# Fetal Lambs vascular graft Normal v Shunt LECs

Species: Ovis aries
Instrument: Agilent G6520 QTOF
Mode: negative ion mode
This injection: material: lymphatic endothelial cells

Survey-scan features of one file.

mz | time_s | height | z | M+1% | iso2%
340.954 | 694 | 1.0e3 | - | - | -
352.863 | 695 | 1.5e3 | - | - | -
540.818 | 696 | 1.5e3 | - | - | -
412.833 | 696 | 1.2e3 | - | - | -
165.035 | 696 | 1.2e3 | - | - | -
256.236 | 697 | 1.5e3 | - | - | -
562.800 | 697 | 1.4e3 | - | - | -
258.934 | 697 | 1.1e3 | - | - | -
268.925 | 697 | 1.0e3 | - | - | -
254.959 | 697 | 9.4e2 | - | - | -
422.842 | 697 | 9.3e2 | - | - | -
605.996 | 698 | 1.5e3 | - | - | -
428.847 | 698 | 1.2e3 | - | - | -
867.007 | 699 | 1.1e3 | 1 | 35 | -
450.836 | 699 | 8.8e2 | - | - | -
546.824 | 700 | 1.9e3 | - | - | -
410.826 | 700 | 1.7e3 | - | - | -
408.834 | 700 | 1.4e3 | - | - | -
368.886 | 700 | 1.1e3 | - | - | -
212.947 | 700 | 8.8e2 | - | - | -
198.965 | 701 | 2.2e3 | - | - | -
350.870 | 701 | 1.4e3 | - | - | -
312.899 | 702 | 9.4e2 | - | - | -
347.885 | 703 | 2.3e3 | - | - | -
181.007 | 703 | 2.1e3 | - | - | -
908.052 | 703 | 1.3e3 | - | - | -
204.913 | 703 | 1.2e3 | - | - | -
482.866 | 703 | 9.9e2 | - | - | -
182.859 | 704 | 1.0e3 | - | - | -
420.851 | 704 | 9.1e2 | - | - | -
184.953 | 704 | 8.9e2 | - | - | -
969.005 | 705 | 1.1e3 | - | - | -
418.866 | 706 | 1.2e3 | 1 | 25 | -
222.927 | 706 | 9.3e2 | - | - | -
286.973 | 707 | 1.3e3 | - | - | -
314.965 | 707 | 1.2e3 | - | - | -
164.981 | 709 | 1.6e3 | - | - | -
252.902 | 709 | 1.1e3 | - | - | -
354.860 | 709 | 9.8e2 | - | - | -
179.010 | 710 | 1.7e3 | - | - | -
562.796 | 711 | 9.6e2 | - | - | -
400.791 | 712 | 1.4e3 | - | - | -
401.867 | 712 | 1.3e3 | - | - | -
286.969 | 712 | 1.1e3 | - | - | -
212.953 | 712 | 1.0e3 | - | - | -
284.268 | 713 | 1.0e3 | - | - | -
336.895 | 713 | 9.1e2 | - | - | -
282.252 | 714 | 1.6e3 | - | - | -
182.966 | 714 | 1.1e3 | - | - | -
159.011 | 714 | 9.3e2 | - | - | -
156.954 | 716 | 1.2e3 | - | - | -
350.866 | 716 | 1.2e3 | - | - | -
202.987 | 716 | 1.1e3 | - | - | -
402.791 | 716 | 1.1e3 | - | - | -
203.016 | 716 | 1.1e3 | - | - | -
263.032 | 718 | 1.4e3 | - | - | -
368.885 | 718 | 9.0e2 | - | - | -
286.974 | 719 | 9.4e2 | - | - | -
223.040 | 720 | 2.0e3 | - | - | -
310.877 | 720 | 1.1e3 | - | - | -
406.842 | 720 | 9.0e2 | - | - | -
264.927 | 721 | 1.1e3 | - | - | -
252.904 | 723 | 1.1e3 | - | - | -
412.828 | 724 | 1.2e3 | - | - | -
156.957 | 725 | 1.2e3 | - | - | -
434.856 | 726 | 1.3e3 | - | - | -
164.983 | 727 | 1.7e3 | - | - | -
181.005 | 728 | 1.7e3 | - | - | -
262.928 | 728 | 1.2e3 | - | - | -
867.008 | 728 | 1.1e3 | - | - | -
278.932 | 729 | 1.4e3 | - | - | -
134.978 | 729 | 1.3e3 | - | - | -
218.942 | 729 | 9.6e2 | - | - | -
263.034 | 731 | 1.4e3 | - | - | -
605.999 | 731 | 1.4e3 | - | - | -
416.856 | 731 | 1.1e3 | - | - | -
233.043 | 731 | 1.0e3 | - | - | -
484.857 | 731 | 9.5e2 | - | - | -
474.831 | 731 | 8.9e2 | - | - | -
350.870 | 732 | 1.5e3 | - | - | -
352.866 | 732 | 1.2e3 | - | - | -
312.900 | 734 | 1.1e3 | - | - | -
246.924 | 734 | 1.0e3 | - | - | -
178.864 | 734 | 9.4e2 | - | - | -
156.953 | 735 | 1.4e3 | - | - | -
296.919 | 735 | 9.8e2 | - | - | -
406.837 | 735 | 9.2e2 | - | - | -
282.249 | 736 | 1.2e3 | - | - | -
396.827 | 736 | 8.8e2 | - | - | -
378.874 | 738 | 9.5e2 | - | - | -
394.847 | 739 | 1.5e3 | - | - | -
416.845 | 739 | 9.3e2 | - | - | -
347.880 | 740 | 9.7e2 | - | - | -
264.929 | 740 | 9.1e2 | - | - | -
254.899 | 741 | 1.6e3 | - | - | -
1040.037 | 742 | 1.5e3 | - | - | -
400.790 | 743 | 1.5e3 | - | - | -
412.822 | 744 | 1.2e3 | - | - | -
194.939 | 744 | 1.2e3 | - | - | -
284.266 | 744 | 1.2e3 | - | - | -
